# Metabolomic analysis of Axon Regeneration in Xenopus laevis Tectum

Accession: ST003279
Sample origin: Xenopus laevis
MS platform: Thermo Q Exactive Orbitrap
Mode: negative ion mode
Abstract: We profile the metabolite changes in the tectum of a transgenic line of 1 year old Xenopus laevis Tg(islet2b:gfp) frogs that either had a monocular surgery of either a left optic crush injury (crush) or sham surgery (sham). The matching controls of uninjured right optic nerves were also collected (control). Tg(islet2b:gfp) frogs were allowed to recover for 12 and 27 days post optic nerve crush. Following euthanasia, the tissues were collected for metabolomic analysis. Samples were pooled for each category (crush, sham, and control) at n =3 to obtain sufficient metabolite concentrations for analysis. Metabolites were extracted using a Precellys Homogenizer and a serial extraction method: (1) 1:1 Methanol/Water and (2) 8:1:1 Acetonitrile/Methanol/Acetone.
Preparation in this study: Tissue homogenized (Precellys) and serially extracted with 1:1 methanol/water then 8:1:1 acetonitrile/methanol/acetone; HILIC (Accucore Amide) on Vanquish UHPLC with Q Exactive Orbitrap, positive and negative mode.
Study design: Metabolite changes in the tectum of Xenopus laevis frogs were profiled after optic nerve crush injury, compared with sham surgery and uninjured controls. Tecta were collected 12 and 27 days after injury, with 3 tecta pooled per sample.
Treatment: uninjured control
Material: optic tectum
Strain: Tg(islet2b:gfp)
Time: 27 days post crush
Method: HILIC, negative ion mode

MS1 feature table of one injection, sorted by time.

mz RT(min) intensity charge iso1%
105.0181 5.02 5.7e3 - -
93.0067 5.02 5.3e3 - -
172.0873 5.04 4.0e4 1 10
158.8459 5.04 3.4e4 - -
205.8392 5.04 3.3e4 - -
207.8363 5.04 3.2e4 - -
201.8016 5.04 2.9e4 - -
161.8415 5.04 2.9e4 - -
170.8701 5.04 2.2e4 - -
208.0643 5.04 2.1e4 - -
190.9279 5.04 2.0e4 - -
132.8668 5.04 1.9e4 - -
159.8443 5.04 1.9e4 - -
166.8324 5.04 1.8e4 - -
180.8990 5.04 1.7e4 - -
259.8164 5.04 1.6e4 - -
193.8150 5.04 1.4e4 - -
172.8672 5.04 1.3e4 - -
209.8334 5.04 1.2e4 - -
128.9585 5.04 1.1e4 - -
174.9554 5.04 9.9e3 - -
189.9310 5.04 9.9e3 - -
169.8732 5.04 7.8e3 - -
150.8857 5.04 7.5e3 - -
219.8550 5.04 6.9e3 - -
221.8521 5.04 6.6e3 - -
152.8828 5.04 6.6e3 - -
179.9021 5.04 6.3e3 - -
210.0614 5.04 6.2e3 - -
170.9435 5.04 6.1e3 - -
158.9902 5.04 5.9e3 - -
164.9265 5.04 5.5e3 - -
182.8961 5.04 5.5e3 - -
171.8703 5.04 5.1e3 - -
136.8621 5.04 4.8e3 - -
441.6815 5.04 4.8e3 - -
189.8575 5.04 4.6e3 - -
244.0957 5.04 4.4e3 - -
146.9377 5.04 4.2e3 - -
265.8511 5.04 4.0e3 - -
118.9297 5.04 3.8e3 - -
220.7974 5.04 3.6e3 - -
258.8192 5.04 3.5e3 - -
439.6845 5.04 3.4e3 - -
248.8871 5.04 3.4e3 - -
384.9356 5.04 3.3e3 - -
264.9347 5.04 3.3e3 - -
267.8482 5.04 3.3e3 - -
231.9315 5.04 3.1e3 - -
136.9088 5.04 3.1e3 - -
238.8582 5.04 3.0e3 - -
256.8219 5.04 3.0e3 - -
242.9435 5.04 2.9e3 - -
258.9160 5.04 2.8e3 - -
140.9118 5.04 2.7e3 - -
174.8642 5.04 2.7e3 - -
237.8613 5.04 2.7e3 - -
108.9008 5.04 2.5e3 - -
443.6786 5.04 2.5e3 - -
181.8992 5.04 2.4e3 - -
116.0028 5.04 2.3e3 - -
210.8420 5.04 2.1e3 - -
227.8324 5.04 2.1e3 - -
219.8452 5.04 2.1e3 - -
239.8583 5.04 2.1e3 - -
261.8134 5.04 2.0e3 - -
218.8004 5.04 2.0e3 - -
110.8979 5.04 1.9e3 - -
240.8553 5.04 1.7e3 - -
233.9180 5.04 1.7e3 - -
129.9748 5.04 1.7e3 - -
418.6056 5.04 1.6e3 - -
228.9027 5.04 1.6e3 - -
231.9210 5.04 1.6e3 - -
180.9724 5.05 2.4e4 - -
248.9605 5.05 1.3e4 - -
137.0082 5.05 6.4e3 - -
316.9481 5.05 6.1e3 - -
238.9316 5.05 3.7e3 - -
126.8800 5.05 3.7e3 - -
128.8770 5.05 3.2e3 - -
223.8492 5.05 2.8e3 - -
196.9465 5.05 2.6e3 - -
332.9223 5.05 2.5e3 - -
203.8439 5.05 2.5e3 - -
119.9459 5.05 2.5e3 - -
204.9437 5.05 2.2e3 - -
127.0002 5.05 2.1e3 - -
172.9406 5.05 1.8e3 - -
452.9232 5.05 1.8e3 - -
162.9117 5.05 1.7e3 - -
211.8305 5.05 1.7e3 - -
232.9145 5.05 1.6e3 - -
87.7143 5.05 1.6e3 - -
80.9736 5.09 3.5e4 - -
102.9556 5.16 3.1e4 - -
92.9268 5.16 2.8e4 - -
94.9238 5.16 1.6e4 - -
92.0058 5.16 1.4e4 - -
105.0181 5.16 9.8e3 - -
104.9527 5.16 8.4e3 - -
219.8550 5.16 7.5e3 - -
170.9435 5.16 6.1e3 - -
189.9310 5.16 5.6e3 - -
93.0067 5.16 5.6e3 - -
248.8870 5.16 4.9e3 - -
218.0932 5.16 4.8e3 - -
171.8703 5.16 3.8e3 - -
84.9499 5.16 2.8e3 - -
87.7117 5.16 1.9e3 - -
87.7126 5.16 1.7e3 - -
161.8416 5.25 1.2e4 - -
128.9585 5.25 6.8e3 - -
193.8150 5.25 5.6e3 - -
105.0181 5.25 4.7e3 - -
82.9707 5.30 2.8e4 - -
102.9556 5.30 2.3e4 - -
257.8193 5.30 2.2e4 - -
255.8222 5.30 2.1e4 - -
92.9268 5.30 2.0e4 - -
190.9279 5.30 1.5e4 - -
201.8016 5.30 1.3e4 - -
94.9238 5.30 1.2e4 - -
134.8639 5.30 7.0e3 - -
189.9310 5.30 5.0e3 - -
136.9088 5.30 2.6e3 - -
789.4240 5.30 2.3e3 - -
119.9459 5.30 2.1e3 - -
162.9117 5.30 1.9e3 - -
210.8419 5.30 1.6e3 - -
142.9089 5.30 1.6e3 - -
162.8403 5.33 5.8e3 - -
265.8512 5.33 3.0e3 - -
128.8770 5.33 1.8e3 - -
87.7175 5.33 1.5e3 - -
92.9268 5.37 1.2e4 - -
82.9528 5.37 5.2e3 - -
87.7189 5.37 1.8e3 - -
107.9927 5.37 1.5e3 - -
789.4518 5.39 1.5e3 - -
180.9724 5.40 3.1e4 - -
172.0873 5.40 2.5e4 - -
158.8459 5.40 2.0e4 - -
248.9605 5.40 1.8e4 - -
128.9585 5.40 1.1e4 - -
316.9480 5.40 9.6e3 - -
172.8672 5.40 8.1e3 - -
170.9435 5.40 7.6e3 - -
174.9554 5.40 6.4e3 - -
187.8604 5.40 6.4e3 - -
159.8443 5.40 5.8e3 - -
238.9316 5.40 4.9e3 - -
196.9465 5.40 4.3e3 - -
264.9346 5.40 4.2e3 - -
169.8732 5.40 3.8e3 - -
126.8800 5.40 3.6e3 - -
179.9021 5.40 3.4e3 - -
136.8621 5.40 3.2e3 - -
127.0002 5.40 3.1e3 - -
164.9265 5.40 2.9e3 - -
154.8799 5.40 2.4e3 - -
208.8449 5.40 2.2e3 - -
242.9435 5.40 2.0e3 - -
240.8553 5.40 1.8e3 - -
220.8709 5.40 1.5e3 - -
184.8857 5.40 1.5e3 - -
170.8701 5.42 1.6e4 - -
190.9279 5.42 1.6e4 - -
166.8324 5.42 9.1e3 - -
218.0932 5.51 3.0e3 - -
172.0873 5.53 2.4e4 - -
158.8459 5.53 1.7e4 - -
170.8701 5.53 1.4e4 - -
190.9278 5.53 1.3e4 - -
92.9268 5.53 1.2e4 - -
92.0058 5.53 1.1e4 - -
105.0182 5.53 1.1e4 - -
170.9435 5.53 9.8e3 - -
161.8416 5.53 9.7e3 - -
257.8193 5.53 9.5e3 - -
94.9238 5.53 8.9e3 - -
166.8324 5.53 8.7e3 - -
128.9585 5.53 8.4e3 - -
180.8990 5.53 7.7e3 - -
172.8672 5.53 7.5e3 - -
255.8222 5.53 6.7e3 - -
248.8871 5.53 5.6e3 - -
187.8604 5.53 4.8e3 - -
150.8858 5.53 4.3e3 - -
210.0614 5.53 4.2e3 - -
174.9554 5.53 3.8e3 - -
136.8621 5.53 3.1e3 - -
87.7143 5.53 1.7e3 - -
84.9499 5.53 1.7e3 - -
102.9556 5.63 4.0e4 - -
172.0873 5.63 2.8e4 1 11
170.9435 5.63 1.8e4 - -
170.8701 5.63 1.6e4 - -
92.9268 5.63 1.3e4 - -
92.0058 5.63 1.3e4 - -
132.8668 5.63 1.1e4 - -
172.8672 5.63 9.5e3 - -
180.8990 5.63 7.8e3 - -
158.8459 5.63 7.3e3 - -
94.9239 5.63 7.0e3 - -
82.9529 5.63 6.9e3 - -
134.8639 5.63 6.7e3 - -
258.9160 5.63 6.5e3 - -
210.0614 5.63 6.0e3 - -
134.8650 5.63 5.7e3 - -
93.0067 5.63 5.1e3 - -
113.9878 5.63 5.0e3 - -
326.9036 5.63 3.2e3 - -
123.9010 5.63 2.0e3 - -
179.9021 5.63 1.9e3 - -
254.9057 5.63 1.8e3 - -
248.9605 5.68 2.9e4 1 5
164.8353 5.68 2.4e4 - -
316.9481 5.68 1.4e4 - -
238.9316 5.68 1.4e4 - -
127.0002 5.68 6.6e3 - -
384.9358 5.68 6.0e3 - -
306.9194 5.68 5.7e3 - -
228.9027 5.68 5.7e3 - -
172.9406 5.68 5.5e3 - -
264.9346 5.68 4.4e3 - -
240.9287 5.68 4.4e3 - -
189.9310 5.68 4.1e3 - -
196.9465 5.68 4.0e3 - -
296.8905 5.68 4.0e3 - -
374.9070 5.68 3.9e3 - -
204.9437 5.68 3.8e3 - -
262.9764 5.68 3.7e3 - -
332.9223 5.68 3.7e3 - -
146.9377 5.68 3.5e3 - -
330.9640 5.68 3.3e3 - -
242.9435 5.68 3.1e3 - -
194.9882 5.68 2.8e3 - -
298.8875 5.68 2.7e3 - -
126.8800 5.68 2.7e3 - -
364.8780 5.68 2.4e3 - -
257.9192 5.68 2.3e3 - -
218.8739 5.68 2.1e3 - -
136.9088 5.68 1.9e3 - -
442.8945 5.68 1.8e3 - -
400.9098 5.68 1.5e3 - -
230.8998 5.70 4.2e3 - -
87.7152 5.70 1.7e3 - -
87.7199 5.75 1.7e3 - -
160.8412 5.77 3.5e4 - -
162.8383 5.77 3.4e4 - -
102.9556 5.77 2.5e4 - -
248.9605 5.77 2.4e4 - -
170.9435 5.77 1.7e4 - -
172.0873 5.77 1.7e4 - -
238.9316 5.77 1.1e4 - -
164.8354 5.77 1.1e4 - -
316.9481 5.77 9.4e3 - -
104.9527 5.77 8.3e3 - -
190.9279 5.77 7.8e3 - -
105.0182 5.77 7.5e3 - -
92.0058 5.77 5.9e3 - -
196.9465 5.77 2.7e3 - -
452.9235 5.77 2.4e3 - -
162.8383 5.84 1.7e4 - -
170.9435 5.84 1.0e4 - -
238.9316 5.84 9.6e3 - -
170.8701 5.84 5.1e3 - -
127.0002 5.84 4.5e3 - -
240.9285 5.84 2.7e3 - -
87.7099 5.91 1.5e3 - -
82.9706 5.96 4.2e3 - -
80.9736 5.98 3.1e4 - -
102.9556 5.98 2.4e4 - -
105.0181 5.98 8.5e3 - -
452.9233 5.98 1.7e3 - -
248.9605 6.00 2.9e4 - -
160.8412 6.00 2.4e4 - -
162.8383 6.00 2.2e4 - -
170.9435 6.00 1.5e4 - -
238.9316 6.00 1.4e4 - -
172.0873 6.00 1.3e4 - -
316.9481 6.00 1.2e4 - -
190.9279 6.00 9.6e3 - -
164.8354 6.00 7.2e3 - -
104.9527 6.00 7.2e3 - -
170.8701 6.00 7.0e3 - -
128.9585 6.00 5.9e3 - -
306.9195 6.00 5.4e3 - -
132.8669 6.00 5.2e3 - -
258.9161 6.00 4.9e3 - -
384.9357 6.00 4.6e3 - -
172.8672 6.00 4.6e3 - -
92.9268 6.00 4.4e3 - -
127.0002 6.00 4.3e3 - -
94.9238 6.00 4.2e3 - -
374.9069 6.00 3.7e3 - -
189.9310 6.00 3.4e3 - -
262.9764 6.00 3.1e3 - -
160.9146 6.00 3.1e3 - -
308.9165 6.00 2.1e3 - -
376.9040 6.00 1.8e3 - -
129.9748 6.00 1.7e3 - -
432.8654 6.00 1.7e3 - -
82.9706 6.15 4.3e3 - -
102.9556 6.19 3.0e4 - -
160.8412 6.19 2.1e4 - -
104.9527 6.19 1.1e4 - -
82.9529 6.19 6.8e3 - -
92.9268 6.19 5.8e3 - -
218.0933 6.19 4.3e3 - -
132.8669 6.28 6.5e3 - -
190.9278 6.33 1.8e4 - -
384.9357 6.33 6.3e3 - -
189.9310 6.33 5.3e3 - -
158.8459 6.33 5.0e3 - -
248.8871 6.33 4.5e3 - -
326.9037 6.33 4.1e3 - -
204.9437 6.33 3.7e3 - -
264.9347 6.33 3.6e3 - -
196.9466 6.33 3.2e3 - -
316.8748 6.33 2.8e3 - -
129.9748 6.33 2.8e3 - -
158.9902 6.33 2.3e3 - -
242.9437 6.33 2.3e3 - -
452.9232 6.33 2.1e3 - -
220.8709 6.33 1.6e3 - -
394.8911 6.33 1.6e3 - -
184.8859 6.33 1.5e3 - -
172.0873 6.35 3.9e4 1 11
80.9736 6.35 3.3e4 - -
248.9605 6.35 3.3e4 - -
102.9556 6.35 2.9e4 - -
170.9435 6.35 2.0e4 - -
164.8354 6.35 1.9e4 - -
170.8701 6.35 1.6e4 - -
238.9316 6.35 1.6e4 - -
208.0643 6.35 1.5e4 1 13
316.9481 6.35 1.4e4 - -
82.9706 6.35 1.0e4 - -
134.8638 6.35 9.9e3 - -
137.0082 6.35 9.1e3 - -
172.8672 6.35 9.1e3 - -
92.0058 6.35 8.5e3 - -
306.9195 6.35 8.1e3 - -
127.0002 6.35 7.5e3 - -
258.9161 6.35 7.0e3 - -
228.9027 6.35 6.3e3 - -
92.9268 6.35 5.7e3 - -
172.9406 6.35 5.6e3 - -
240.9287 6.35 5.1e3 - -
218.0932 6.35 4.3e3 - -
194.9882 6.35 3.5e3 - -
332.9222 6.35 2.9e3 - -
262.9763 6.35 2.9e3 - -
330.9640 6.35 2.7e3 - -
87.7126 6.35 1.5e3 - -
80.9736 6.42 4.1e4 - -
102.9556 6.42 2.4e4 - -
162.8383 6.42 2.4e4 - -
170.9435 6.42 1.1e4 - -
105.0182 6.42 9.8e3 - -
92.0058 6.42 9.3e3 - -
789.4405 6.42 1.7e3 - -
132.8668 6.45 1.1e4 - -
170.8701 6.45 8.4e3 - -
134.8639 6.45 6.3e3 - -
172.9406 6.45 3.7e3 - -
160.9147 6.45 3.2e3 - -
208.9343 6.45 2.3e3 - -
190.9279 6.47 1.1e4 - -
248.9605 6.49 2.4e4 - -
238.9316 6.49 1.1e4 - -
384.9359 6.49 5.6e3 - -
240.9286 6.49 3.9e3 - -
113.9879 6.49 3.7e3 - -
235.0836 6.49 1.7e3 - -
80.9736 6.50 7.5e3 - -
180.9724 6.55 4.1e4 - -
172.0873 6.55 2.7e4 1 14
170.8701 6.55 1.5e4 - -
190.9279 6.55 1.4e4 - -
170.9435 6.55 1.1e4 - -
172.8672 6.55 1.0e4 - -
316.9481 6.55 9.7e3 - -
102.9556 6.55 8.1e3 - -
180.8990 6.55 7.6e3 - -
258.9161 6.55 5.9e3 - -
306.9194 6.55 4.7e3 - -
127.0002 6.55 4.5e3 - -
248.9605 6.57 2.2e4 - -
164.8354 6.57 2.2e4 - -
208.0643 6.57 1.1e4 - -
238.9316 6.57 1.1e4 - -
134.8639 6.57 9.6e3 - -
134.8651 6.57 6.1e3 - -
210.0614 6.57 4.2e3 - -
242.9435 6.57 1.9e3 - -
789.3860 6.61 1.8e3 - -
87.7143 6.66 2.0e3 - -
